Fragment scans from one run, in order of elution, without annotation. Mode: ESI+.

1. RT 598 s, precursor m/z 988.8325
88.113:5 337.273:4 599.503:8 623.503:77 647.500:10 927.741:8 944.772:23 964.737:4 964.828:100 964.898:4 965.700:9 988.824:62

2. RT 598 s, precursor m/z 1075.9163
184.073:21 988.816:2 1049.897:51 1075.915:100

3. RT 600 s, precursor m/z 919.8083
571.471:13 572.477:19 573.489:13 574.492:21 597.489:21 598.491:37 599.502:23 623.505:14 624.505:7 652.542:7 868.741:9 885.679:12 885.764:100 902.730:27

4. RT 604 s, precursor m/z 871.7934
548.477:5 571.473:6 572.477:12 573.489:54 574.492:100 575.504:25 576.508:47 597.488:13 598.492:29 599.505:30 600.508:70 602.522:7 836.722:8 854.733:66

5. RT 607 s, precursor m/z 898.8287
598.491:8 599.502:34 600.508:87 601.511:100 602.523:11 603.526:12 627.526:5 863.739:5 881.752:71

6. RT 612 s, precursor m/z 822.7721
522.458:21 523.466:32 524.475:40 525.479:38 547.472:23 548.477:82 549.482:100 550.491:61 551.496:68 575.502:12 576.508:60 577.512:79 578.524:9 579.526:9

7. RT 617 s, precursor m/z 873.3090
263.237:5 573.488:25 574.491:25 575.501:100 576.505:65 577.518:16 578.522:16 599.503:71 600.506:56 601.519:21 602.522:22 838.735:5 855.743:15 856.745:47

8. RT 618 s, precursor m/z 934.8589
264.269:7 599.503:23 601.516:53 612.608:6 613.521:5 630.620:17 881.763:5 913.796:100 916.847:28 934.858:14

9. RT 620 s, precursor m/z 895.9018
535.472:11 537.488:22 549.487:23 551.504:29 561.487:38 563.504:17 575.503:42 577.517:14 599.499:6 623.504:19 808.581:9 834.601:13 834.754:100 879.743:7

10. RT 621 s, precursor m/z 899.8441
550.492:17 575.504:29 576.508:51 577.520:36 578.522:59 599.504:41 600.508:78 601.520:52 602.522:94 604.538:21 625.519:27 626.523:63 628.539:18 882.762:100

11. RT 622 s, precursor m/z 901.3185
577.515:34 578.522:81 579.525:100 580.528:39 600.505:15 601.510:29 602.515:16 626.522:18 627.526:32 628.529:18 860.767:24 883.765:20 884.769:31 901.316:21

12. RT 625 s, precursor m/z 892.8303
88.112:8 563.503:4 575.506:17 577.518:12 587.504:19 589.521:37 599.502:14 601.520:27 603.541:6 613.518:8 868.848:19 869.760:11 886.785:100 892.833:27

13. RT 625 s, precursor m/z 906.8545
102.128:13 575.502:14 577.522:13 587.504:18 589.518:31 599.502:12 601.520:22 613.520:13 624.500:4 868.842:24 869.760:13 886.786:100 892.751:24 892.824:72

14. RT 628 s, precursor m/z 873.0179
551.502:10 575.502:12 599.502:9 853.726:100

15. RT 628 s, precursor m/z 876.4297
575.503:42 576.505:96 577.511:85 578.520:79 579.524:51 601.519:34 602.521:100 603.525:69 604.537:12 605.540:9 858.762:5 859.766:18 873.976:4

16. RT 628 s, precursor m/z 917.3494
611.880:9 612.885:90 613.892:57 614.896:6 917.344:100

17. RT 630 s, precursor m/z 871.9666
369.353:67 575.506:10 577.518:7 601.516:37 714.603:6 839.748:6 857.758:100

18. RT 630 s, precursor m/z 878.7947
575.501:51 576.505:94 577.516:53 578.520:94 579.520:10 580.529:7 601.517:45 602.521:100 603.527:11 604.530:23 605.531:6 858.755:5 875.782:5 878.798:90

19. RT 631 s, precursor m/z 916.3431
610.873:4 611.880:40 612.886:36 613.892:13 916.340:100

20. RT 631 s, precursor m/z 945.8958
88.113:100 89.116:11 611.877:29 612.886:32 613.891:12 916.341:47 942.849:6

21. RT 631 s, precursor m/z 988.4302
88.113:21 603.532:13 651.530:8 906.752:4 933.796:3 950.816:9 958.786:21 958.875:31 984.882:5 985.411:21 985.707:4 985.806:3 985.894:64 988.429:100

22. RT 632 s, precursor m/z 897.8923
184.074:8 381.351:38 537.485:36 549.482:12 551.499:20 563.505:88 565.520:8 576.509:5 577.521:36 702.619:12 810.594:4 836.620:27 836.770:100

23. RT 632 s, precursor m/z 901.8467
575.503:10 576.506:17 577.519:36 578.522:57 599.502:8 600.507:17 601.519:60 602.522:100 603.535:39 604.537:69 627.535:28 628.538:60 866.768:10 884.779:58

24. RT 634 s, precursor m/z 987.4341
629.547:15 653.555:5 655.565:5 677.554:4 679.570:5 959.799:5 976.834:86 984.813:18 984.890:100 987.425:19

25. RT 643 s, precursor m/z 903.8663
575.503:11 576.507:16 577.519:14 578.522:19 601.519:14 602.523:23 603.535:61 604.539:100 605.551:19 606.554:31 629.550:17 630.554:33 886.794:12

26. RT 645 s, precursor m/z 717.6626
369.352:100 370.356:82 690.618:5

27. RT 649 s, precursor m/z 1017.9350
369.351:44 575.506:6 577.516:9 591.535:21 593.549:7 603.536:9 617.548:18 890.815:67 1017.936:100

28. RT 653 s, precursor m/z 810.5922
184.073:17 327.228:5 383.367:24 680.638:9 723.604:100 810.599:67

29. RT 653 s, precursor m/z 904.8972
575.503:44 577.518:73 603.534:49 605.548:100 607.565:38 631.564:96 633.583:13 883.772:5 887.807:9 901.931:5

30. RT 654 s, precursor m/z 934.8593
575.502:25 577.517:47 603.533:29 604.537:3 605.549:76 606.547:4 607.563:25 631.565:69 632.566:3 633.578:12 634.577:9 635.582:8 904.833:7 934.863:100

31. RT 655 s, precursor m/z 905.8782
575.504:26 576.508:47 577.520:24 578.523:44 579.534:70 603.534:16 604.540:31 605.552:36 606.555:77 607.566:20 608.570:40 631.567:38 632.571:100 634.587:8

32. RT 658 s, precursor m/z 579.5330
57.085:2 109.105:2 165.089:3 251.048:2 253.251:6 303.232:3 381.347:4 419.240:4 429.372:42 429.405:3 475.305:4 492.330:7 492.408:36 579.532:100

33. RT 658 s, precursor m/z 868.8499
397.383:79 579.536:25 580.540:92 581.543:100 694.650:13

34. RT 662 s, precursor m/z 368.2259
69.070:10 101.062:39 119.087:9 133.103:9 135.116:33 147.121:29 147.136:15 161.131:11 229.195:12 239.158:25 257.226:26 259.239:32 333.282:12 351.239:100

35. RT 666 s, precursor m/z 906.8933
577.519:91 605.551:10 607.566:70 633.582:100

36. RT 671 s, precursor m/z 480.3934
88.113:40 89.116:14 383.332:18 383.367:50 478.387:100 480.395:22

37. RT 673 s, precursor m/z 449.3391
59.062:100 102.128:8 284.964:7 363.074:9 397.935:7 407.021:4 449.339:92

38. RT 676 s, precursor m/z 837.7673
184.072:14 369.352:60 397.386:7 429.373:6 535.544:68 559.543:43 561.564:13 649.516:12 666.620:19 773.510:12 832.580:77 832.806:80 833.596:16 837.765:100

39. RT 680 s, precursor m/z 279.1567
88.113:17 98.975:51 116.987:30 134.995:16 149.023:100 159.034:15 177.006:21 177.044:33 195.017:53 195.053:27 219.058:33 237.063:23 237.097:14 279.155:12

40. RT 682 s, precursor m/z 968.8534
369.352:11 671.632:8 921.824:100 968.860:66

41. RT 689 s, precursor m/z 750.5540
88.112:12 301.140:6 413.266:98 602.504:5 750.559:100

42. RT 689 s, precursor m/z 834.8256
184.073:13 535.543:23 561.561:28 786.600:100 834.831:40

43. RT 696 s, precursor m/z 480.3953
88.112:11 89.116:4 149.023:100 167.033:10 279.160:7 391.283:24 480.390:8

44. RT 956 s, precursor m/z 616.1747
102.128:1 175.132:2 498.154:2 557.165:15 581.539:1 599.433:5 616.177:100

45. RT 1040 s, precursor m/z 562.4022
88.113:15 465.377:12 482.404:10 562.401:100

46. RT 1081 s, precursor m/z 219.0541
56.966:16 71.953:15 98.975:100 116.986:56 134.996:52 153.006:25 159.032:15 176.023:11 177.005:39 177.045:64 195.017:59 195.054:45 200.059:8 203.141:10

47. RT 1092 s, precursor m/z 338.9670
98.975:10 177.007:20 195.018:64 234.953:14 237.027:29 237.065:15 250.977:17 274.974:26 279.042:9 292.986:100 296.984:10 297.994:11 335.032:15 338.969:43

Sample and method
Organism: Mus musculus
Material: plasma
Time: 10 months
Treatment: maternal control diet plus BPA
Project: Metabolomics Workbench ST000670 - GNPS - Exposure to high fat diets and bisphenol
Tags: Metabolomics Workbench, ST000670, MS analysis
